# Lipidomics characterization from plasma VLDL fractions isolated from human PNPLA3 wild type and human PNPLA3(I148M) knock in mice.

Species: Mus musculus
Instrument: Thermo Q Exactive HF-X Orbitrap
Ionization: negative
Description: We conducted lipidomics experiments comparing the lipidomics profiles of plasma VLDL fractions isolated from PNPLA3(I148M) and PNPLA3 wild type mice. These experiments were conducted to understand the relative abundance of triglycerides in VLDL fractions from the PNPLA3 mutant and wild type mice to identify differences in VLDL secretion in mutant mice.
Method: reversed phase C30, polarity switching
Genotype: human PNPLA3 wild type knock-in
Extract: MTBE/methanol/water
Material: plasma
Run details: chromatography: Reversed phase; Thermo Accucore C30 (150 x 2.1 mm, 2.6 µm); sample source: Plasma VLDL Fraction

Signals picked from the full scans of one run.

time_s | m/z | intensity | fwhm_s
312 | 248.945 | 3.2e5 | 27
314 | 249.006 | 3.3e5 | 16
314 | 259.936 | 1.3e5 | 5
315 | 540.924 | 1.0e5 | 26
315 | 247.795 | 9.7e4 | 82
317 | 274.088 | 8.6e4 | 6
319 | 251.092 | 8.1e4 | 35
320 | 249.214 | 1.2e5 | 15
321 | 574.818 | 8.3e4 | 13
322 | 312.911 | 3.2e5 | 4
322 | 250.981 | 2.9e5 | 4
322 | 358.899 | 2.3e5 | 4
322 | 350.868 | 2.2e5 | 10
322 | 362.876 | 2.0e5 | 5
322 | 844.948 | 1.2e5 | 19
322 | 494.853 | 8.5e4 | 43
322 | 259.936 | 8.4e4 | 5
324 | 339.201 | 8.2e4 | 28
328 | 556.871 | 1.0e5 | 41
329 | 304.915 | 8.9e4 | 12
329 | 242.177 | 8.5e4 | 36
329 | 573.892 | 8.1e4 | 61
331 | 470.913 | 8.3e4 | 89
331 | 316.096 | 8.2e4 | 19
332 | 249.010 | 1.5e5 | 13
332 | 224.946 | 1.4e5 | 16
332 | 574.819 | 8.2e4 | 10
335 | 690.785 | 8.0e4 | 17
337 | 1634.952 | 8.6e4 | 16
338 | 233.931 | 3.1e5 | 4
338 | 232.932 | 1.9e5 | 10
338 | 222.878 | 1.7e5 | 6
338 | 213.911 | 1.7e5 | 103
338 | 220.878 | 1.4e5 | 7
338 | 256.956 | 1.0e5 | 96
338 | 250.981 | 9.8e4 | 27
341 | 224.947 | 9.7e4 | 8
341 | 262.990 | 9.6e4 | 93
342 | 794.952 | 8.8e4 | 20
343 | 248.926 | 8.1e4 | 10
344 | 248.826 | 9.9e4 | 12
344 | 284.943 | 9.3e4 | 35
346 | 630.896 | 9.1e4 | 27
346 | 249.214 | 9.0e4 | 5
347 | 346.997 | 8.4e4 | 27
349 | 229.038 | 8.2e4 | 16
350 | 504.877 | 8.1e4 | 19
353 | 249.010 | 1.7e5 | 14
354 | 224.943 | 1.3e5 | 21
354 | 249.014 | 1.2e5 | 5
354 | 208.073 | 1.0e5 | 83
355 | 249.116 | 1.2e5 | 35
355 | 1734.947 | 1.0e5 | 33
355 | 1667.961 | 8.2e4 | 8
356 | 259.936 | 8.5e4 | 27
358 | 598.925 | 8.4e4 | 14
359 | 554.939 | 8.6e4 | 19
364 | 248.831 | 1.4e5 | 38
365 | 566.893 | 8.2e4 | 15
367 | 244.056 | 8.8e4 | 24
370 | 248.827 | 1.1e5 | 17
373 | 207.931 | 3.1e5 | 4
373 | 233.931 | 2.8e5 | 4
373 | 236.930 | 2.0e5 | 4
373 | 250.980 | 1.2e5 | 25
374 | 1634.953 | 1.2e5 | 10
375 | 248.937 | 1.4e5 | 7
377 | 212.965 | 9.0e4 | 84
377 | 224.939 | 1.2e5 | 32
381 | 358.899 | 9.2e4 | 14
383 | 284.943 | 8.7e4 | 27
390 | 630.896 | 1.1e5 | 24
390 | 1634.950 | 8.3e4 | 9
392 | 222.000 | 9.2e4 | 26
392 | 455.412 | 9.5e4 | 10
393 | 249.010 | 2.0e5 | 7
393 | 1667.965 | 8.1e4 | 5
394 | 570.825 | 8.6e4 | 51
394 | 530.935 | 8.5e4 | 11
394 | 201.099 | 8.5e4 | 19
394 | 239.067 | 8.4e4 | 17
397 | 466.945 | 1.6e5 | 54
398 | 226.966 | 1.1e5 | 68
398 | 251.092 | 1.0e5 | 28
398 | 353.955 | 8.6e4 | 13
399 | 610.843 | 2.0e5 | 24
399 | 666.852 | 2.0e5 | 52
399 | 638.813 | 1.6e5 | 55
399 | 566.893 | 1.0e5 | 23
399 | 229.038 | 9.5e4 | 11
399 | 297.153 | 8.8e4 | 9
399 | 422.937 | 8.4e4 | 11
400 | 652.829 | 3.0e5 | 67
400 | 568.893 | 2.8e5 | 62
400 | 632.888 | 1.6e5 | 18
400 | 508.893 | 1.6e5 | 38
400 | 249.118 | 1.3e5 | 84
400 | 508.869 | 1.2e5 | 69
400 | 650.837 | 1.2e5 | 7
400 | 548.883 | 1.1e5 | 103
401 | 538.927 | 3.2e5 | 62
401 | 554.874 | 3.1e5 | 79
401 | 470.939 | 3.0e5 | 76
401 | 536.930 | 3.0e5 | 73
401 | 540.858 | 2.6e5 | 59
401 | 552.943 | 2.3e5 | 73
401 | 642.808 | 2.1e5 | 69
401 | 514.922 | 2.0e5 | 21
401 | 534.932 | 1.8e5 | 63
401 | 794.952 | 1.8e5 | 21
401 | 500.907 | 1.7e5 | 72
401 | 554.939 | 1.4e5 | 71
401 | 224.937 | 1.3e5 | 6
401 | 664.857 | 1.2e5 | 65
401 | 702.810 | 1.1e5 | 102
401 | 249.219 | 1.0e5 | 6
401 | 770.961 | 1.0e5 | 12
401 | 532.932 | 1.0e5 | 73
401 | 468.144 | 9.8e4 | 11
402 | 550.945 | 2.6e5 | 66
402 | 588.836 | 2.1e5 | 18
402 | 582.910 | 2.0e5 | 66
402 | 584.841 | 1.5e5 | 34
402 | 506.872 | 1.5e5 | 48
402 | 636.879 | 1.4e5 | 28
402 | 245.989 | 1.1e5 | 38
403 | 400.156 | 1.4e5 | 18
403 | 660.817 | 1.2e5 | 12
403 | 1734.945 | 8.8e4 | 12
403 | 704.805 | 8.1e4 | 12
404 | 248.731 | 2.0e5 | 8
404 | 470.913 | 1.4e5 | 21
404 | 522.911 | 1.4e5 | 49
404 | 490.859 | 1.4e5 | 52
405 | 249.040 | 3.3e5 | 4
405 | 506.897 | 3.0e5 | 92
406 | 224.933 | 1.5e5 | 13
406 | 480.961 | 1.4e5 | 41
406 | 460.892 | 1.3e5 | 78
407 | 354.302 | 1.9e5 | 8
407 | 844.949 | 1.4e5 | 31
407 | 1366.980 | 1.1e5 | 11
407 | 564.896 | 9.5e4 | 28
408 | 668.846 | 1.7e5 | 23
408 | 1866.934 | 8.4e4 | 4
409 | 486.952 | 1.3e5 | 58
409 | 769.573 | 8.9e4 | 10
410 | 331.973 | 1.0e5 | 57
410 | 337.907 | 8.1e4 | 8
411 | 248.827 | 1.3e5 | 33
411 | 838.949 | 1.1e5 | 52
411 | 609.850 | 8.9e4 | 26
412 | 616.872 | 2.1e5 | 27
412 | 607.853 | 1.4e5 | 22
412 | 670.841 | 1.2e5 | 28
412 | 248.932 | 9.4e4 | 11
413 | 248.945 | 3.3e5 | 8
413 | 634.883 | 1.7e5 | 69
413 | 267.068 | 9.5e4 | 10
413 | 482.958 | 2.5e5 | 68
413 | 472.936 | 1.7e5 | 6
413 | 504.877 | 1.3e5 | 74
413 | 590.833 | 1.3e5 | 53
413 | 247.795 | 1.2e5 | 69
413 | 623.866 | 1.0e5 | 51
414 | 536.865 | 2.4e5 | 67
414 | 458.895 | 1.7e5 | 71
414 | 249.964 | 1.3e5 | 33
414 | 542.854 | 1.2e5 | 84
415 | 540.834 | 1.1e5 | 23
415 | 894.946 | 9.1e4 | 18
416 | 658.820 | 2.2e5 | 50
416 | 657.827 | 8.7e4 | 5
417 | 540.924 | 1.5e5 | 78
417 | 573.892 | 1.3e5 | 65
417 | 262.990 | 1.2e5 | 55
417 | 688.958 | 9.5e4 | 55
417 | 1734.946 | 9.1e4 | 10
418 | 590.898 | 1.8e5 | 38
418 | 571.894 | 1.1e5 | 59
418 | 602.917 | 9.3e4 | 26
419 | 538.861 | 2.8e5 | 78
419 | 492.856 | 1.6e5 | 58
419 | 229.038 | 9.8e4 | 9
420 | 474.908 | 1.0e5 | 63
420 | 353.955 | 9.3e4 | 13
420 | 526.817 | 8.6e4 | 39
420 | 249.002 | 3.2e5 | 7
420 | 224.930 | 1.5e5 | 11
420 | 621.869 | 1.4e5 | 54
420 | 415.926 | 8.7e4 | 6
421 | 472.912 | 1.4e5 | 40
421 | 600.920 | 1.3e5 | 49
421 | 1165.989 | 1.3e5 | 71
421 | 220.878 | 1.2e5 | 10
421 | 222.878 | 1.2e5 | 8
421 | 598.924 | 1.2e5 | 34
421 | 576.815 | 8.9e4 | 14
421 | 575.889 | 8.7e4 | 9
421 | 201.099 | 8.6e4 | 38
421 | 756.946 | 8.4e4 | 16
422 | 644.805 | 1.4e5 | 56
422 | 704.805 | 8.1e4 | 41
423 | 619.872 | 1.2e5 | 27
423 | 534.867 | 9.9e4 | 44
424 | 348.870 | 2.9e5 | 7
424 | 352.855 | 2.4e5 | 6
424 | 236.930 | 1.3e5 | 20
424 | 572.822 | 1.1e5 | 42
425 | 556.872 | 1.7e5 | 33
426 | 468.942 | 3.0e5 | 81
426 | 586.838 | 1.7e5 | 70
426 | 638.875 | 9.2e4 | 20
427 | 484.955 | 2.2e5 | 57
427 | 249.964 | 1.2e5 | 12
427 | 250.980 | 1.2e5 | 24
427 | 565.496 | 9.1e4 | 42
427 | 383.354 | 8.9e4 | 46
428 | 242.177 | 1.1e5 | 63
428 | 574.819 | 9.0e4 | 55
429 | 585.910 | 1.2e5 | 72
429 | 505.904 | 1.0e5 | 22
429 | 727.601 | 8.5e4 | 12
430 | 770.963 | 8.5e4 | 5
431 | 624.859 | 2.3e5 | 82
431 | 602.854 | 1.8e5 | 56
431 | 343.124 | 1.1e5 | 11
431 | 503.908 | 8.1e4 | 36
431 | 542.830 | 8.1e4 | 37
432 | 288.140 | 1.7e5 | 37
432 | 356.162 | 8.5e4 | 5
432 | 657.828 | 8.4e4 | 11
433 | 576.883 | 1.7e5 | 33
433 | 688.789 | 1.3e5 | 24
433 | 587.907 | 1.3e5 | 56
433 | 471.943 | 1.2e5 | 12
433 | 248.826 | 1.1e5 | 5
433 | 602.917 | 8.2e4 | 19
435 | 456.898 | 1.7e5 | 58
435 | 686.792 | 1.1e5 | 12
435 | 534.867 | 8.8e4 | 22
435 | 655.831 | 8.8e4 | 30
435 | 494.853 | 1.2e5 | 95
436 | 605.856 | 8.7e4 | 27
437 | 224.930 | 1.5e5 | 33
437 | 210.916 | 9.9e4 | 46
438 | 233.931 | 2.1e5 | 5
438 | 222.879 | 1.8e5 | 4
438 | 225.897 | 1.7e5 | 5
438 | 353.955 | 1.3e5 | 45
438 | 1366.980 | 8.5e4 | 5
439 | 626.856 | 1.1e5 | 42
439 | 530.935 | 9.9e4 | 33
439 | 582.884 | 8.2e4 | 16
440 | 743.596 | 2.2e5 | 65
440 | 763.606 | 1.3e5 | 97
440 | 692.782 | 9.9e4 | 68
440 | 359.108 | 9.7e4 | 139
441 | 262.990 | 1.0e5 | 76
441 | 299.098 | 9.1e4 | 24
442 | 640.811 | 2.5e5 | 80
442 | 243.061 | 9.5e4 | 18
442 | 346.997 | 8.7e4 | 5
443 | 575.889 | 9.8e4 | 8
444 | 224.925 | 1.3e5 | 6
444 | 284.943 | 9.9e4 | 70
444 | 1667.961 | 9.0e4 | 16
445 | 537.465 | 1.0e5 | 7
445 | 383.190 | 8.5e4 | 30
446 | 744.599 | 1.2e5 | 79
446 | 229.038 | 9.2e4 | 16
446 | 566.893 | 8.5e4 | 22
447 | 550.881 | 2.8e5 | 96
447 | 815.606 | 1.3e5 | 87
448 | 736.587 | 2.0e5 | 32
448 | 748.622 | 1.2e5 | 54
448 | 844.949 | 1.1e5 | 29
449 | 248.933 | 1.2e5 | 5
449 | 548.949 | 1.2e5 | 69
450 | 686.792 | 9.9e4 | 25
450 | 688.958 | 9.6e4 | 44
450 | 362.876 | 8.8e4 | 15
450 | 1366.978 | 8.7e4 | 36
451 | 690.785 | 1.3e5 | 98
451 | 859.590 | 2.3e5 | 32
452 | 762.603 | 2.2e5 | 45
454 | 481.464 | 8.4e4 | 8
455 | 793.631 | 3.1e5 | 38
455 | 715.614 | 1.1e5 | 22
455 | 542.830 | 8.4e4 | 26
456 | 727.650 | 1.6e5 | 28
456 | 248.827 | 1.3e5 | 16
457 | 249.015 | 1.1e5 | 11
457 | 242.177 | 9.5e4 | 31
458 | 249.023 | 1.8e5 | 99
458 | 222.878 | 1.4e5 | 4
458 | 245.989 | 1.2e5 | 24
458 | 236.930 | 9.9e4 | 5
461 | 249.009 | 2.5e5 | 11
461 | 330.112 | 1.0e5 | 9
461 | 249.213 | 9.3e4 | 5
462 | 294.952 | 1.2e5 | 37
462 | 249.121 | 9.5e4 | 4
466 | 233.931 | 3.1e5 | 5
466 | 250.981 | 1.4e5 | 34
466 | 213.919 | 1.0e5 | 49
466 | 208.073 | 9.6e4 | 113
466 | 203.060 | 8.8e4 | 20
466 | 553.881 | 8.2e4 | 10
467 | 249.964 | 1.3e5 | 48
467 | 748.622 | 1.3e5 | 13
467 | 337.907 | 1.1e5 | 55
467 | 770.962 | 9.7e4 | 44
467 | 472.912 | 9.0e4 | 19
468 | 207.931 | 2.8e5 | 5
468 | 224.923 | 1.4e5 | 10
468 | 737.581 | 1.4e5 | 12
468 | 249.116 | 1.2e5 | 22
468 | 257.909 | 1.0e5 | 11
468 | 249.962 | 8.5e4 | 43
468 | 239.067 | 8.1e4 | 7
468 | 362.876 | 8.1e4 | 11
469 | 248.907 | 1.9e5 | 5
469 | 212.965 | 9.2e4 | 57
471 | 587.907 | 9.1e4 | 15
472 | 224.926 | 1.2e5 | 5
472 | 229.038 | 9.1e4 | 7
472 | 860.592 | 1.5e5 | 62
472 | 362.941 | 1.0e5 | 13
472 | 844.949 | 8.5e4 | 26
474 | 247.795 | 1.1e5 | 11
475 | 251.092 | 1.3e5 | 116
475 | 299.098 | 9.4e4 | 16
476 | 343.124 | 9.9e4 | 7
477 | 346.998 | 8.4e4 | 5
479 | 249.214 | 1.1e5 | 11
479 | 304.914 | 9.8e4 | 13
479 | 383.354 | 9.5e4 | 15
479 | 243.061 | 8.2e4 | 7
485 | 248.829 | 1.2e5 | 21
486 | 486.953 | 9.7e4 | 64
486 | 1734.946 | 1.1e5 | 41
487 | 249.009 | 1.7e5 | 8
487 | 537.465 | 1.1e5 | 23
488 | 249.014 | 9.5e4 | 9
489 | 224.923 | 1.5e5 | 15
491 | 353.955 | 9.5e4 | 25
492 | 222.878 | 2.7e5 | 5
492 | 219.878 | 1.5e5 | 4
492 | 236.930 | 1.4e5 | 21
492 | 1533.957 | 1.2e5 | 45
492 | 216.880 | 1.1e5 | 11
492 | 257.909 | 1.0e5 | 30
492 | 335.052 | 9.8e4 | 5
492 | 299.919 | 8.4e4 | 6
493 | 248.937 | 2.0e5 | 7
493 | 815.605 | 8.1e4 | 6
496 | 499.437 | 8.6e4 | 12
497 | 304.915 | 8.3e4 | 11
497 | 1366.980 | 8.3e4 | 11
497 | 222.000 | 8.2e4 | 54
497 | 1634.952 | 8.1e4 | 9
498 | 770.962 | 1.0e5 | 19
499 | 250.981 | 1.0e5 | 4
499 | 249.220 | 8.2e4 | 8
500 | 490.859 | 8.2e4 | 30
501 | 428.188 | 1.1e5 | 33
501 | 548.949 | 1.0e5 | 33
501 | 209.154 | 8.5e4 | 8
501 | 372.114 | 1.0e5 | 144
502 | 337.906 | 8.4e4 | 23
503 | 244.114 | 9.2e4 | 20
504 | 245.989 | 1.2e5 | 102
505 | 224.920 | 1.5e5 | 28
505 | 247.795 | 1.2e5 | 94
507 | 774.646 | 9.7e4 | 25
508 | 383.354 | 1.2e5 | 52
509 | 248.831 | 1.2e5 | 18
511 | 330.112 | 8.6e4 | 17
511 | 770.577 | 8.2e4 | 16
512 | 335.052 | 9.3e4 | 35
512 | 357.117 | 8.2e4 | 9
513 | 616.872 | 1.4e5 | 8
513 | 773.643 | 1.4e5 | 40
514 | 688.790 | 1.0e5 | 11
515 | 372.128 | 9.2e4 | 6
515 | 838.950 | 1.1e5 | 11
519 | 632.891 | 1.0e5 | 46
519 | 1165.988 | 9.9e4 | 88
520 | 249.964 | 1.5e5 | 13
522 | 248.937 | 1.8e5 | 6
523 | 348.870 | 2.5e5 | 4
523 | 257.909 | 1.1e5 | 11
523 | 249.214 | 1.0e5 | 11
523 | 201.099 | 8.9e4 | 74
524 | 233.931 | 3.2e5 | 4
524 | 222.879 | 2.3e5 | 4
524 | 207.931 | 2.0e5 | 7
524 | 224.921 | 1.6e5 | 8
524 | 249.117 | 1.2e5 | 40
